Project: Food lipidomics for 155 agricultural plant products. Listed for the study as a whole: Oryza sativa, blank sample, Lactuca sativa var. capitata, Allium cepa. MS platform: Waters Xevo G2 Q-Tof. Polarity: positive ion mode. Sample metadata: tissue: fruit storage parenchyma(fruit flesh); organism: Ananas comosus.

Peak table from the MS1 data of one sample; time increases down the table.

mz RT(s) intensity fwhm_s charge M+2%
1256.776 247 4.5e3 6 - -
965.618 247 4.0e3 9 - -
770.577 249 4.8e4 5 1 -
960.664 249 2.3e4 10 1 20
411.365 249 5.3e3 5 - -
744.588 249 2.5e3 14 - -
775.538 251 3.5e3 5 - -
758.571 253 8.9e4 11 1 -
716.522 253 6.6e4 7 1 11
910.647 253 1.3e4 6 - -
837.627 253 4.2e3 6 - -
810.613 253 1.8e3 14 - -
966.633 253 1.7e3 7 - -
761.559 253 1.1e3 17 - -
796.596 255 4.3e4 8 1 16
986.684 255 4.6e3 6 - -
768.603 255 1.2e3 14 - -
799.614 255 1.1e3 8 - -
413.378 257 2.6e4 11 - -
788.589 257 7.6e3 8 - -
936.664 259 1.8e5 7 - -
784.586 259 1.3e5 12 1 -
742.538 259 4.1e4 8 1 -
938.670 259 3.3e4 7 - -
941.617 259 1.2e4 8 1 -
746.569 259 7.0e3 8 - -
747.574 259 5.4e3 10 1 -
577.520 259 4.6e3 10 1 18
313.274 259 1.8e3 17 - -
339.287 259 1.6e3 19 - -
815.612 259 1.5e3 13 - -
689.503 259 1.3e3 8 - -
843.639 259 1.2e3 11 - -
732.554 261 5.5e3 8 - -
706.547 261 2.2e3 13 - -
429.373 261 1.7e3 11 - -
962.680 263 4.6e4 8 1 20
967.635 263 7.1e3 9 1 -
813.620 263 2.7e3 8 - -
727.528 263 1.3e3 19 1 -
772.594 265 3.7e4 8 1 13
575.501 265 1.5e3 12 - -
621.545 265 1.5e3 10 - -
842.631 265 1.3e3 19 - -
727.508 265 1.1e3 15 - -
810.597 266 2.3e3 9 1 -
718.538 268 6.2e4 7 1 11
798.606 268 2.0e4 10 1 10
760.585 270 3.1e5 9 1 14
818.640 270 4.8e3 9 1 6
1521.169 270 3.2e3 5 - -
773.605 270 1.7e3 7 - -
988.690 270 1.5e3 13 - -
770.615 272 4.1e4 7 1 -
608.561 272 3.4e3 5 - -
1505.147 272 1.4e3 11 - -
744.552 274 1.8e4 8 1 -
794.624 274 3.4e3 8 - -
845.653 274 3.2e3 18 - -
844.651 274 3.2e3 11 - -
1546.180 274 2.5e3 9 1 50
632.529 274 2.1e3 5 - -
792.602 274 1.7e3 10 - -
786.598 275 2.8e5 11 1 15
1573.198 275 2.8e3 7 - -
738.622 277 2.8e3 6 1 -
808.582 277 2.1e3 10 1 -
1572.184 277 1.7e3 7 - -
785.583 277 3.6e3 9 - -
825.618 277 1.2e3 6 - -
391.284 278 1.5e3 9 - -
714.505 278 1.4e3 28 - -
772.624 279 1.7e4 5 1 -
774.605 281 9.2e4 5 1 14
595.528 281 1.5e4 5 1 -
537.534 281 1.4e4 5 1 -
779.559 281 6.2e3 6 1 13
1531.179 281 4.5e3 7 1 47
816.640 281 4.1e3 9 - -
757.568 281 3.6e3 8 - -
313.274 281 3.5e3 7 1 -
577.518 281 3.0e3 6 - -
339.290 281 2.9e3 10 - -
764.631 281 2.0e3 6 1 -
812.609 281 1.1e3 20 - -
964.690 283 8.0e3 7 1 -
813.612 283 1.1e3 13 - -
842.592 284 1.1e3 12 - -
800.620 285 6.0e4 7 1 16
842.657 285 3.5e3 8 - -
841.647 285 3.4e3 6 - -
814.640 285 3.0e3 4 - -
990.709 285 1.9e3 10 - -
766.611 285 1.5e3 7 - -
603.533 285 1.4e3 7 1 -
870.657 285 1.3e3 5 - -
805.575 286 7.2e3 7 1 14
828.647 286 1.6e3 11 - -
916.700 286 1.2e3 7 1 -
690.505 286 1.1e3 33 - -
